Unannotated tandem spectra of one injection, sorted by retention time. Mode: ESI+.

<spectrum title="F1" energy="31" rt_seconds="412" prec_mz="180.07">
<mass>163.15 133.09 134.16 150.89 162.07 152.13 161.01 135.21 146.94 132.23 145.11 105.10 148.04</mass>
<int>100 76 72 63 60 37 17 15 15 8 6 5 5</int>
</spectrum>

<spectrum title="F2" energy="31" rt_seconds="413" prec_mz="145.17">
<mass>127.06 85.13 99.12 86.20</mass>
<int>100 59 21 4</int>
</spectrum>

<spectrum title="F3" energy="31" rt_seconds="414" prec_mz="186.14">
<mass>169.99 169.04 167.09 110.12 168.20 123.17 143.01 139.12 120.06 157.14 151.18 140.16 95.09 104.01 111.17 77.10 158.09 142.33 149.09 150.20 126.12</mass>
<int>100 62 55 49 35 17 15 14 13 11 11 10 9 9 8 5 5 5 5 4 4</int>
</spectrum>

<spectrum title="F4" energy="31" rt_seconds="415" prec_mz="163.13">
<mass>107.07 131.97 133.97 89.08 117.09 145.06 145.96 117.97 119.06 135.02 131.01 144.12 101.15 105.16 147.08 130.02</mass>
<int>100 61 40 29 26 25 18 15 12 9 9 8 8 6 5 4</int>
</spectrum>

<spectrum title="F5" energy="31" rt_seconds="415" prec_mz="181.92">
<mass>134.12 133.12 135.12 164.02 163.15 154.13 149.01 136.14</mass>
<int>100 44 38 18 11 10 8 6</int>
</spectrum>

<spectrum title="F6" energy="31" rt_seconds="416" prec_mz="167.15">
<mass>121.10 149.07 120.08 139.10 138.17 150.14 123.19 148.17 107.19 124.15 125.15 135.04 137.29 105.19 109.23 126.21 111.11</mass>
<int>100 100 79 38 25 21 17 14 14 13 12 11 5 5 5 4 4</int>
</spectrum>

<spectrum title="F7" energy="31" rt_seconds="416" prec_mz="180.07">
<mass>163.05 133.07 162.04 134.10 151.00 152.07 135.20 160.99 146.96 132.09</mass>
<int>100 63 55 52 46 30 13 13 8 6</int>
</spectrum>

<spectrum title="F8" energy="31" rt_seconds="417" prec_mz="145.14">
<mass>127.05 85.11 99.06</mass>
<int>100 60 22</int>
</spectrum>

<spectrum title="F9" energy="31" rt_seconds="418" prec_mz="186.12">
<mass>170.11 169.10 167.07 110.08 168.23 123.11 143.13 119.97 139.10 157.10 151.14 95.12 104.10 140.17 77.04 111.12 146.03 149.08 142.49 158.14</mass>
<int>100 68 58 53 41 15 14 14 11 11 11 10 9 8 8 7 5 5 5 4</int>
</spectrum>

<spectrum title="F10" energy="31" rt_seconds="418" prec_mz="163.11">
<mass>107.07 131.97 145.08 89.07 133.90 117.09 145.95 119.07 131.23 134.99 117.98 101.05 144.08 105.08 147.11 136.10</mass>
<int>100 32 27 27 24 22 21 14 9 8 8 8 7 5 5 4</int>
</spectrum>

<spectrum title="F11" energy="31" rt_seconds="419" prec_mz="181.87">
<mass>134.12 133.19 135.11 164.05 163.26 154.18 162.19 149.10 136.13</mass>
<int>100 44 41 18 12 10 5 5 5</int>
</spectrum>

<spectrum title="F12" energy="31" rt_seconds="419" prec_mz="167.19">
<mass>149.04 121.17 120.09 139.04 150.06 138.19 148.30 123.14 107.15 105.06 140.04 125.17 124.16 135.18 130.02 111.13 109.18 136.08 122.09</mass>
<int>100 96 89 43 25 24 22 20 15 13 11 11 10 10 7 7 6 6 6</int>
</spectrum>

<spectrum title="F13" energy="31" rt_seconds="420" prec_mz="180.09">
<mass>163.16 162.09 134.15 133.09 151.04 152.08 161.15 135.12 132.31 105.16 146.88 145.07 137.13</mass>
<int>100 64 62 60 52 31 21 15 12 6 6 5 4</int>
</spectrum>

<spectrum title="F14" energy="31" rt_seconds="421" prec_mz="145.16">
<mass>127.03 85.12 99.08</mass>
<int>100 57 23</int>
</spectrum>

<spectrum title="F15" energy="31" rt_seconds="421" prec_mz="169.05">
<mass>151.09 141.13 150.24 123.17 109.19 107.08 152.06 140.24</mass>
<int>100 37 15 14 9 7 6 6</int>
</spectrum>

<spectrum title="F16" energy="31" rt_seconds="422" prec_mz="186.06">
<mass>170.09 167.14 169.02 110.08 168.13 157.05 139.12 143.05 123.19 120.03 104.09 151.17 95.10 140.12 111.17 149.08 125.11 77.13 158.14 126.15 141.04 142.39 146.00</mass>
<int>100 74 67 56 36 17 16 16 13 12 10 10 10 9 8 7 6 6 5 5 4 4 4</int>
</spectrum>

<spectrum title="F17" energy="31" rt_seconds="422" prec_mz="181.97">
<mass>134.17 133.16 135.10 163.95 154.13 163.10 136.08 153.10</mass>
<int>100 51 38 37 11 11 7 4</int>
</spectrum>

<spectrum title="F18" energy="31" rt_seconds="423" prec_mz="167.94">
<mass>150.02 149.12 121.10 139.13 140.18 151.07 122.11 123.10 107.16 125.16 126.11 109.19 105.14 124.32 111.05</mass>
<int>100 56 49 28 25 24 21 17 11 7 7 6 6 5 4</int>
</spectrum>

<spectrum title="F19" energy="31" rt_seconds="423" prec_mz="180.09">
<mass>163.07 133.09 162.07 134.12 150.92 152.02 161.16 135.14 132.10 105.16 145.01</mass>
<int>100 61 58 50 49 31 18 14 6 5 5</int>
</spectrum>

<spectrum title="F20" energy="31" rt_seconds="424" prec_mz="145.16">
<mass>127.06 85.11 99.19</mass>
<int>100 63 22</int>
</spectrum>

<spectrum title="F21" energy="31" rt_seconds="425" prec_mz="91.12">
<mass>73.14 72.19</mass>
<int>100 7</int>
</spectrum>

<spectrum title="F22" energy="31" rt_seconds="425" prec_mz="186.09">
<mass>170.10 167.09 169.08 110.05 168.25 143.11 120.03 123.16 139.14 157.10 151.08 104.06 140.11 95.12 77.14 125.09 111.18 158.13 153.08 126.12 142.44 145.96 149.10</mass>
<int>100 73 66 58 47 17 16 16 15 14 13 12 11 9 8 7 6 6 6 5 5 5 4</int>
</spectrum>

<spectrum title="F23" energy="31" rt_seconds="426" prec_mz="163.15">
<mass>107.09 145.97 145.10 89.13 117.06 131.95 119.07 133.99 135.04 144.10 101.07 105.12 136.00 127.10 147.09 121.08 131.08</mass>
<int>100 43 32 31 24 12 10 10 8 8 8 7 6 5 5 5 5</int>
</spectrum>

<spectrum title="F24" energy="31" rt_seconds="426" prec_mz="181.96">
<mass>134.16 133.16 135.12 163.96 163.09 154.07 136.22</mass>
<int>100 49 40 37 11 10 6</int>
</spectrum>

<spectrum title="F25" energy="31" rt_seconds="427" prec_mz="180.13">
<mass>163.13 162.07 134.15 133.13 150.99 152.10 161.24 135.18 132.20</mass>
<int>100 68 68 64 34 29 15 15 8</int>
</spectrum>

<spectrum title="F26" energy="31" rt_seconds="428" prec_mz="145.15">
<mass>127.05 85.14 99.09 86.21</mass>
<int>100 69 20 5</int>
</spectrum>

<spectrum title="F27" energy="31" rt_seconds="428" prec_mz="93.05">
<mass>75.07 57.14</mass>
<int>100 9</int>
</spectrum>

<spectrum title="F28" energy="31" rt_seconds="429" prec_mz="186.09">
<mass>170.02 167.08 169.14 110.19 168.25 142.89 157.12 139.10 123.14 120.12 104.11 95.12 151.17 140.14 149.26 158.17 77.14 111.16 138.09 153.05 145.89 125.15 126.11 150.27</mass>
<int>100 69 61 46 43 20 17 15 14 14 13 12 11 10 6 6 6 6 5 5 4 4 4 4</int>
</spectrum>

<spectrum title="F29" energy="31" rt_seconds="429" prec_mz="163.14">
<mass>107.08 145.95 89.11 145.06 117.07 118.98 135.06 131.96 144.13 101.17 134.04 136.05 147.13 105.09 127.11 131.03</mass>
<int>100 45 28 26 22 10 8 8 7 7 5 5 5 4 4 4</int>
</spectrum>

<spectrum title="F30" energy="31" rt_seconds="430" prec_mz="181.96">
<mass>134.16 133.16 135.13 163.99 163.24 154.11 136.15</mass>
<int>100 49 40 34 13 10 5</int>
</spectrum>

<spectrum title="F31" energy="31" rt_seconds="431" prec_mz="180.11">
<mass>163.07 134.12 133.15 162.05 150.91 152.07 135.10 161.16 132.10 145.08</mass>
<int>100 61 59 47 32 26 15 14 6 5</int>
</spectrum>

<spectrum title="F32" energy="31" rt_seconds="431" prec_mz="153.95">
<mass>135.96 135.10 109.22 95.14 107.09 125.07 93.12 121.17</mass>
<int>100 45 13 11 9 8 6 5</int>
</spectrum>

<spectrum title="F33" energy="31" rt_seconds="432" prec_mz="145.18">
<mass>127.04 85.11 99.07 86.11 102.05 103.12</mass>
<int>100 77 21 5 4 4</int>
</spectrum>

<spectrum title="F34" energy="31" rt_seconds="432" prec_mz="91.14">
<mass>73.07</mass>
<int>100</int>
</spectrum>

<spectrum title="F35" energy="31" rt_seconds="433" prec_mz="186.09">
<mass>170.11 167.06 169.11 110.08 168.23 143.00 157.09 123.13 139.12 120.10 104.16 140.10 95.02 151.17 77.17 149.19 141.09 158.11 111.17 145.96 125.12</mass>
<int>100 62 56 53 45 16 16 14 14 12 11 9 8 8 7 7 6 6 6 4 4</int>
</spectrum>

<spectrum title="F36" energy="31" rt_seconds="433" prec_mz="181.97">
<mass>134.18 133.15 135.13 164.01 163.25 154.12 136.12</mass>
<int>100 48 41 37 13 11 6</int>
</spectrum>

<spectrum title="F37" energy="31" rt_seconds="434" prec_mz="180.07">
<mass>163.15 133.14 162.07 134.16 150.92 152.09 161.18 135.11 132.30 145.18 165.06 105.20</mass>
<int>100 67 66 61 36 34 19 17 8 5 4 4</int>
</spectrum>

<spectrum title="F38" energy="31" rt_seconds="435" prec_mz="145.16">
<mass>127.03 85.11 99.12 86.18 103.17</mass>
<int>100 78 19 5 4</int>
</spectrum>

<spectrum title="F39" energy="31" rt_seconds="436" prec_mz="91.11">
<mass>73.04</mass>
<int>100</int>
</spectrum>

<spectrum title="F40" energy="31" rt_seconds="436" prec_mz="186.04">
<mass>170.06 167.06 169.06 110.12 168.16 142.95 139.10 157.13 120.08 123.09 104.14 95.12 151.17 140.14 77.15 111.23 149.09 126.11 138.05 125.00</mass>
<int>100 65 56 50 34 20 15 14 13 12 10 9 8 8 7 7 5 5 4 4</int>
</spectrum>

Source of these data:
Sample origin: Rattus norvegicus
Instrument: Thermo Q Exactive Orbitrap
Method: positive mode, reversed phase C18-PFP
Material: brain tissue
Sample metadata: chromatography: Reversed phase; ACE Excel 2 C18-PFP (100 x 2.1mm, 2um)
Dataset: Cocaine administration and withdrawal
